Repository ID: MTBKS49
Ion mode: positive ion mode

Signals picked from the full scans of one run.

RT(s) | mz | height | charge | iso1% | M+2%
337 | 202.126 | 8.4e1 | 1 | 18 | -
337 | 130.968 | 3.9e1 | - | - | -
338 | 184.986 | 1.0e2 | - | - | -
338 | 141.959 | 8.3e1 | - | - | -
338 | 207.159 | 8.3e1 | - | - | -
338 | 229.142 | 5.9e1 | - | - | -
339 | 114.963 | 3.4e1 | - | - | -
339 | 229.139 | 5.6e1 | - | - | -
339 | 335.060 | 3.5e1 | - | - | -
340 | 551.126 | 6.5e1 | - | - | -
340 | 375.038 | 3.4e1 | - | - | -
340 | 697.266 | 6.0e1 | - | - | -
340 | 621.295 | 4.5e1 | - | - | -
340 | 373.039 | 3.5e1 | - | - | -
341 | 615.127 | 5.5e1 | - | - | -
341 | 369.115 | 7.9e1 | - | - | -
342 | 457.207 | 6.2e1 | - | - | -
342 | 186.983 | 4.8e1 | - | - | -
342 | 178.991 | 3.7e1 | - | - | -
343 | 809.327 | 7.9e1 | - | - | -
343 | 125.966 | 6.7e1 | - | - | -
343 | 541.198 | 3.8e1 | - | - | -
347 | 439.195 | 6.2e1 | - | - | -
347 | 191.141 | 5.7e1 | - | - | -
347 | 178.994 | 3.5e1 | - | - | -
348 | 171.150 | 6.9e1 | - | - | -
349 | 241.198 | 8.3e1 | 2 | 27 | -
349 | 149.025 | 3.6e1 | - | - | -
350 | 141.959 | 7.1e1 | - | - | -
350 | 182.962 | 4.6e1 | - | - | -
352 | 297.080 | 3.5e1 | - | - | -
352 | 679.263 | 3.4e1 | - | - | -
352 | 140.992 | 6.2e1 | - | - | -
352 | 385.126 | 3.3e1 | - | - | -
353 | 177.055 | 6.3e1 | - | - | -
353 | 663.262 | 3.5e1 | 1 | 41 | -
354 | 317.048 | 4.2e1 | - | - | -
354 | 182.964 | 5.4e1 | - | - | -
354 | 474.158 | 4.6e1 | - | - | -
355 | 547.138 | 6.5e1 | 1 | 39 | -
355 | 1237.035 | 5.9e1 | 1 | 39 | -
355 | 335.063 | 5.2e1 | - | - | -
355 | 1236.787 | 4.5e1 | 2 | 143 | -
355 | 1237.019 | 5.1e1 | 1 | 45 | -
355 | 591.273 | 3.9e1 | - | - | -
355 | 128.954 | 3.6e1 | - | - | -
355 | 737.089 | 3.4e1 | - | - | -
356 | 667.260 | 4.7e1 | - | - | -
358 | 545.058 | 1.1e2 | - | - | -
358 | 586.086 | 7.5e1 | - | - | -
358 | 547.056 | 5.6e1 | - | - | -
358 | 343.115 | 4.6e1 | - | - | -
358 | 231.976 | 3.6e1 | - | - | -
359 | 218.105 | 9.5e1 | - | - | -
359 | 238.112 | 4.8e1 | - | - | -
359 | 458.113 | 4.7e1 | - | - | -
359 | 504.064 | 4.5e1 | - | - | -
359 | 202.126 | 1.1e2 | 1 | 10 | -
359 | 252.107 | 8.0e1 | - | - | -
359 | 550.036 | 7.9e1 | - | - | -
359 | 292.033 | 7.7e1 | - | - | -
359 | 532.044 | 7.3e1 | - | - | -
359 | 538.039 | 6.4e1 | - | - | -
359 | 138.129 | 6.4e1 | - | - | -
359 | 414.161 | 6.3e1 | 1 | 29 | -
359 | 552.035 | 4.5e1 | - | - | -
360 | 451.079 | 7.1e1 | - | - | -
360 | 234.100 | 4.6e1 | - | - | -
360 | 827.332 | 6.5e1 | - | - | -
360 | 543.205 | 3.6e1 | - | - | -
363 | 186.968 | 8.1e1 | - | - | -
363 | 141.960 | 7.4e1 | - | - | -
363 | 140.996 | 6.2e1 | - | - | -
363 | 125.964 | 4.0e1 | - | - | -
364 | 149.023 | 4.9e1 | - | - | -
364 | 178.991 | 3.5e1 | - | - | -
364 | 139.989 | 4.9e1 | - | - | -
365 | 141.962 | 6.7e1 | - | - | -
366 | 665.276 | 3.3e1 | - | - | -
368 | 575.176 | 4.5e1 | - | - | -
370 | 599.119 | 4.8e1 | - | - | -
370 | 525.192 | 4.8e1 | - | - | -
370 | 149.026 | 3.8e1 | - | - | -
373 | 128.953 | 3.8e1 | - | - | -
373 | 133.976 | 3.4e1 | - | - | -
374 | 145.956 | 6.5e1 | - | - | -
374 | 503.316 | 4.1e1 | - | - | -
374 | 141.959 | 6.8e1 | - | - | -
376 | 140.996 | 6.4e1 | - | - | -
377 | 677.277 | 6.5e1 | - | - | -
378 | 677.285 | 6.7e1 | - | - | -
379 | 231.973 | 6.5e1 | - | - | -
379 | 395.045 | 6.4e1 | - | - | -
379 | 179.106 | 1.2e2 | - | - | -
379 | 161.097 | 1.2e2 | - | - | -
379 | 565.185 | 9.2e1 | 1 | 39 | -
379 | 163.111 | 8.4e1 | 1 | 12 | -
379 | 189.092 | 7.3e1 | - | - | -
379 | 207.101 | 6.6e1 | - | - | -
379 | 596.120 | 5.1e1 | - | - | -
